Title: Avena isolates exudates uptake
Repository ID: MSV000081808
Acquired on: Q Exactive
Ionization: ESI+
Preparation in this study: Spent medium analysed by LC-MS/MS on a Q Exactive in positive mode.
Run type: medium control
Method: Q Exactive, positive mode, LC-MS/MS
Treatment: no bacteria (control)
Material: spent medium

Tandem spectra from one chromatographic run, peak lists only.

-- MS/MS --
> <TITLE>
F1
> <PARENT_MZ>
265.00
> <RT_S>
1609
{223.9776, 42}
{241.9883, 100}
{256.0040, 34}

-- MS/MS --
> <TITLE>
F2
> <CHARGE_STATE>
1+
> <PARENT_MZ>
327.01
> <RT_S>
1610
{98.9850, 100}
{174.9929, 49}
{251.0009, 21}

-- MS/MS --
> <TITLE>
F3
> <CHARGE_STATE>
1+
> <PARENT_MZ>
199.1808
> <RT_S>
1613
{69.0708, 11}
{74.0975, 100}
{100.0766, 40}
{111.1177, 17}
{175.9854, 11}
{199.1816, 78}

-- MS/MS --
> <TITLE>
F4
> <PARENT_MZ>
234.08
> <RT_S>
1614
{88.0226, 7}
{112.0741, 13}
{128.9541, 77}
{144.9933, 87}
{149.0604, 12}
{179.1077, 8}
{205.1227, 11}
{227.0143, 8}
{234.0772, 100}

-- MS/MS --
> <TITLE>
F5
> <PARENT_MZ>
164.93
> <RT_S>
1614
{52.0757, 3}
{62.9828, 7}
{99.0631, 4}
{119.0199, 24}
{142.0355, 63}
{160.0458, 7}
{164.9309, 100}

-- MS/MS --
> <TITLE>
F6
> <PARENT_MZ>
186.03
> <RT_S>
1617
{83.0865, 7}
{88.0225, 57}
{163.0188, 100}
{181.0293, 98}

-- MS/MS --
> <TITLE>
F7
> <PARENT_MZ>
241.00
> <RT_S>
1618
{167.8592, 5}
{213.9937, 100}
{223.9775, 60}
{232.0040, 56}

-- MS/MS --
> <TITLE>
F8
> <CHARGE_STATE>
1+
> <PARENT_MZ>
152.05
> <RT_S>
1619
{58.0662, 13}
{59.0741, 16}
{69.9758, 1}
{152.0478, 100}

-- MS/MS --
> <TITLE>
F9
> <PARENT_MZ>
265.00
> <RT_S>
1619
{223.9777, 46}
{241.9883, 100}
{256.0040, 34}

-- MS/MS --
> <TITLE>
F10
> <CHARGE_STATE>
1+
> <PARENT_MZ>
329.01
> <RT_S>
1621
{98.9851, 100}
{174.9929, 29}
{176.9903, 11}
{251.0018, 8}
{252.9976, 11}

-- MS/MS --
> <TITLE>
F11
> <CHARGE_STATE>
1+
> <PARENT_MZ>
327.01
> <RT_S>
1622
{98.9851, 100}
{174.9932, 51}
{251.0003, 17}

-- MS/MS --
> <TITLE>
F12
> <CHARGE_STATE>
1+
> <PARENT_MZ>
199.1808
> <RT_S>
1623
{69.0709, 10}
{74.0975, 100}
{100.0766, 31}
{111.1176, 16}
{175.9854, 11}
{199.1816, 74}

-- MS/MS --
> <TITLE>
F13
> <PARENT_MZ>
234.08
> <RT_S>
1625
{112.0741, 13}
{128.9542, 77}
{144.9933, 85}
{149.0598, 8}
{205.1232, 7}
{234.0764, 100}

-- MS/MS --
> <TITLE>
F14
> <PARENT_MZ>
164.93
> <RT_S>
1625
{62.9829, 6}
{119.0195, 17}
{137.0299, 5}
{137.0969, 3}
{142.0354, 65}
{160.0465, 4}
{164.9308, 100}

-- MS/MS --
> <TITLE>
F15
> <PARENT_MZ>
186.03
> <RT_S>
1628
{83.0862, 6}
{88.0225, 57}
{130.9393, 7}
{163.0188, 100}
{181.0295, 98}

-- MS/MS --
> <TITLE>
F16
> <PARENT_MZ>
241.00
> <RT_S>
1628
{135.9579, 5}
{212.8996, 5}
{213.9934, 100}
{223.9776, 48}
{232.0041, 80}

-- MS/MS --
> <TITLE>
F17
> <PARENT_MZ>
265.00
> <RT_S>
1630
{223.9778, 43}
{241.9884, 100}
{256.0040, 34}

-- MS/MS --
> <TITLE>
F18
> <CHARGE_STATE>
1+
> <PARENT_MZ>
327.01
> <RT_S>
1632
{98.9850, 100}
{174.9928, 53}
{251.0014, 18}

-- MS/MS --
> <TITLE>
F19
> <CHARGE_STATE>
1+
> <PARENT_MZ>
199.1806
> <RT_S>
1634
{69.0708, 14}
{74.0974, 100}
{100.0764, 27}
{111.1174, 14}
{175.9860, 11}
{199.1815, 80}

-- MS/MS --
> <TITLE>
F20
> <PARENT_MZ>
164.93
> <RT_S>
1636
{62.9828, 8}
{90.8711, 4}
{119.0196, 23}
{137.0302, 5}
{142.0355, 89}
{160.0458, 15}
{164.9307, 100}

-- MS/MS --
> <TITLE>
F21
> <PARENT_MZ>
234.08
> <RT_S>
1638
{88.0223, 19}
{112.0742, 16}
{116.8769, 8}
{117.9589, 7}
{128.9542, 100}
{144.9935, 97}
{147.1192, 9}
{149.0596, 8}
{205.1232, 15}

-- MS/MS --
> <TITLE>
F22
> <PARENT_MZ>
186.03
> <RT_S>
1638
{83.0865, 7}
{88.0225, 57}
{163.0188, 100}
{181.0293, 92}

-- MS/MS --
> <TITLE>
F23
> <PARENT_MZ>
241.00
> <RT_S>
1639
{73.8757, 5}
{213.9933, 100}
{223.9773, 44}
{232.0036, 74}

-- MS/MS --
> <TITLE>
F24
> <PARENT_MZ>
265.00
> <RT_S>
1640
{223.9777, 40}
{241.9884, 100}
{256.0040, 28}

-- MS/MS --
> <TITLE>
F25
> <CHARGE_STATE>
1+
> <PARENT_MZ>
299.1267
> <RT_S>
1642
{130.9392, 36}
{153.0143, 7}
{187.0017, 100}
{243.0655, 13}

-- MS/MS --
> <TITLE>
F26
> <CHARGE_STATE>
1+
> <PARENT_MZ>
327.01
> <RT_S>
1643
{98.9850, 100}
{174.9929, 53}
{251.0014, 20}

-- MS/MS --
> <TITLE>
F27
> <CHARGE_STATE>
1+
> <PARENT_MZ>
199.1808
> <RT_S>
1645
{69.0710, 15}
{74.0975, 100}
{100.0766, 32}
{111.1179, 16}
{175.9855, 9}
{199.1815, 73}

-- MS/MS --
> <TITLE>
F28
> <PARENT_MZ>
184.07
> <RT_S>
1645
{60.0818, 16}
{86.0973, 100}
{125.0002, 66}

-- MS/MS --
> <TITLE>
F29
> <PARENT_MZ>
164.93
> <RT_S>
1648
{62.9828, 18}
{91.0553, 4}
{119.0198, 19}
{119.8403, 4}
{137.0294, 5}
{142.0356, 73}
{143.0362, 4}
{160.0459, 14}
{164.9307, 100}

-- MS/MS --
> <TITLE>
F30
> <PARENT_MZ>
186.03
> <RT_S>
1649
{88.0226, 45}
{163.0187, 100}
{181.0294, 92}

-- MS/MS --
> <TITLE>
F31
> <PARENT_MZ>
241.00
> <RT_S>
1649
{213.9933, 100}
{223.9775, 56}
{232.0044, 62}

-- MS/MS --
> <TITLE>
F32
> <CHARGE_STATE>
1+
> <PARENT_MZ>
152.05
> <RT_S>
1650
{58.0663, 12}
{59.0741, 19}
{100.0558, 1}
{132.8241, 1}
{152.0479, 100}

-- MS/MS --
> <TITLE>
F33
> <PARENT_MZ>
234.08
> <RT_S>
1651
{63.0244, 4}
{76.0954, 5}
{112.0741, 12}
{128.9541, 67}
{144.9938, 81}
{149.0602, 6}
{186.0357, 6}
{205.1220, 8}
{234.0763, 100}

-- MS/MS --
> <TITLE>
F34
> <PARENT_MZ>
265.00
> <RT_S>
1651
{223.9777, 50}
{241.9884, 100}
{256.0041, 33}

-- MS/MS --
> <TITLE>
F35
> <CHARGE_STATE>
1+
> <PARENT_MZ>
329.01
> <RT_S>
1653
{98.9850, 100}
{174.9929, 29}
{176.9898, 11}
{251.0005, 5}
{252.9981, 15}

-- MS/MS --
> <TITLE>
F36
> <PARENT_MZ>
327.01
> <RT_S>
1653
{98.9850, 100}
{174.9929, 60}
{251.0007, 24}

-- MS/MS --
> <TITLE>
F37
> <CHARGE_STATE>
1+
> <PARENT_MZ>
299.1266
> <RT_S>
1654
{57.0710, 5}
{86.0933, 4}
{130.9389, 44}
{153.0134, 5}
{187.0018, 100}
{243.0645, 17}

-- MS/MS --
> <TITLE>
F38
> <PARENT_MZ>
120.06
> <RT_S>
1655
{65.0395, 4}
{66.0679, 2}
{69.0393, 2}
{74.0611, 6}
{91.0546, 4}
{92.0505, 5}
{120.0563, 100}

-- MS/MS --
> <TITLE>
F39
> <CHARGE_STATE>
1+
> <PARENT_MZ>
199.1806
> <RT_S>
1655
{69.0710, 14}
{74.0975, 100}
{100.0765, 36}
{111.1176, 17}
{175.9859, 12}
{199.1816, 88}

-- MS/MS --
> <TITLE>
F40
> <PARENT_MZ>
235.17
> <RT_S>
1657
{86.0119, 2}
{87.9763, 2}
{128.9542, 22}
{144.9940, 3}
{179.1066, 2}
{235.1700, 100}

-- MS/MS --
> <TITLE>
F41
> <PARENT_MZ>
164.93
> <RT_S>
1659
{62.9828, 15}
{119.0197, 27}
{137.0308, 4}
{142.0355, 81}
{143.0368, 7}
{160.0459, 20}
{162.0752, 4}
{164.9309, 100}

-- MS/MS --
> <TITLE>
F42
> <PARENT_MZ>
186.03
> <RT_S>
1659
{83.0865, 6}
{88.0224, 39}
{163.0187, 100}
{181.0293, 88}

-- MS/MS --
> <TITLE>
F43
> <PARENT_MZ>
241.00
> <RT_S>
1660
{213.9936, 100}
{223.9775, 60}
{232.0041, 80}

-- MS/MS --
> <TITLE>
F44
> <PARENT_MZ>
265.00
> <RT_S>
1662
{223.9777, 43}
{241.9884, 100}
{256.0040, 31}

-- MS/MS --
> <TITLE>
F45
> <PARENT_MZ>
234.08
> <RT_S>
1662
{51.0463, 6}
{51.9830, 6}
{57.0710, 5}
{112.0740, 16}
{128.9543, 85}
{144.9938, 100}
{149.0602, 10}
{203.1786, 7}
{205.1231, 9}
{234.0768, 93}

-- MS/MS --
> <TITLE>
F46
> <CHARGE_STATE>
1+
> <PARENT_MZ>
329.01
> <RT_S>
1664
{98.9850, 100}
{174.9924, 29}
{176.9902, 17}
{251.0010, 4}
{252.9971, 9}

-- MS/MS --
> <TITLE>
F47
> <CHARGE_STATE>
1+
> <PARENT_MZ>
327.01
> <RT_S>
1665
{98.9850, 100}
{174.9928, 54}
{251.0010, 21}

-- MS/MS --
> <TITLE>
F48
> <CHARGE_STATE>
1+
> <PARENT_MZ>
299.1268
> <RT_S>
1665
{118.8825, 4}
{130.9392, 52}
{153.0139, 10}
{187.0019, 100}
{243.0634, 18}

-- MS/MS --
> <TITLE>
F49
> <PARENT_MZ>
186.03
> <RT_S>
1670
{83.0866, 6}
{88.0224, 47}
{163.0186, 100}
{181.0293, 94}

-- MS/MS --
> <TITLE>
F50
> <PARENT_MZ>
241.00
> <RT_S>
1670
{213.9932, 100}
{223.9775, 40}
{232.0034, 50}

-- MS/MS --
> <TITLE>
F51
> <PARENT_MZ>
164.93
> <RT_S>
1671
{62.9829, 6}
{119.0194, 17}
{124.0250, 6}
{142.0354, 68}
{151.0063, 3}
{160.0462, 15}
{164.9307, 100}

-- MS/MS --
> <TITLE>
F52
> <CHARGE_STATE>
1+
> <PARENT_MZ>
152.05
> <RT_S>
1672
{58.0663, 13}
{59.0741, 19}
{152.0479, 100}

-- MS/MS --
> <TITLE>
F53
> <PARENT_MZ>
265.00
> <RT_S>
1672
{223.9776, 45}
{241.9882, 100}
{256.0038, 31}

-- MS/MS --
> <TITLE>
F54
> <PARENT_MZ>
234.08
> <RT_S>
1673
{112.0737, 16}
{128.9539, 93}
{143.8408, 8}
{144.9936, 100}
{149.0610, 7}
{191.2266, 7}
{205.1236, 10}
{206.1250, 7}
{212.8721, 7}
{234.0760, 100}

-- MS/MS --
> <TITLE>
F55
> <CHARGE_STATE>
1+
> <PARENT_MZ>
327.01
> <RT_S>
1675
{98.9850, 100}
{174.9928, 45}
{251.0007, 14}

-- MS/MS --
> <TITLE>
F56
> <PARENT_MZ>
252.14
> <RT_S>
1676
{59.0502, 5}
{98.9850, 100}
{104.1078, 64}
{132.1024, 8}
{174.9926, 7}
{223.9780, 33}
{241.9883, 66}

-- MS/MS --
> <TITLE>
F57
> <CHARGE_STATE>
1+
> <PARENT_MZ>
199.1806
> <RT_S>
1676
{69.0709, 9}
{74.0974, 100}
{100.0764, 38}
{111.1177, 18}
{175.9854, 10}
{199.1816, 69}

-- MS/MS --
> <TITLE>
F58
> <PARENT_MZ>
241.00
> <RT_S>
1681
{60.9525, 4}
{67.9273, 4}
{211.2384, 5}
{213.9934, 100}
{223.9775, 53}
{224.7495, 5}
{232.0036, 70}

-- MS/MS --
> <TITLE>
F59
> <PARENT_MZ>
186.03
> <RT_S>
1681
{83.0865, 6}
{88.0225, 44}
{163.0187, 94}
{181.0293, 100}

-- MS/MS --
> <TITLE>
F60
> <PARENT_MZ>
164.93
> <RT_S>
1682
{62.9827, 8}
{116.9725, 4}
{119.0197, 29}
{124.0254, 4}
{137.0300, 5}
{142.0354, 71}
{156.1126, 4}
{160.0457, 19}
{164.9309, 100}
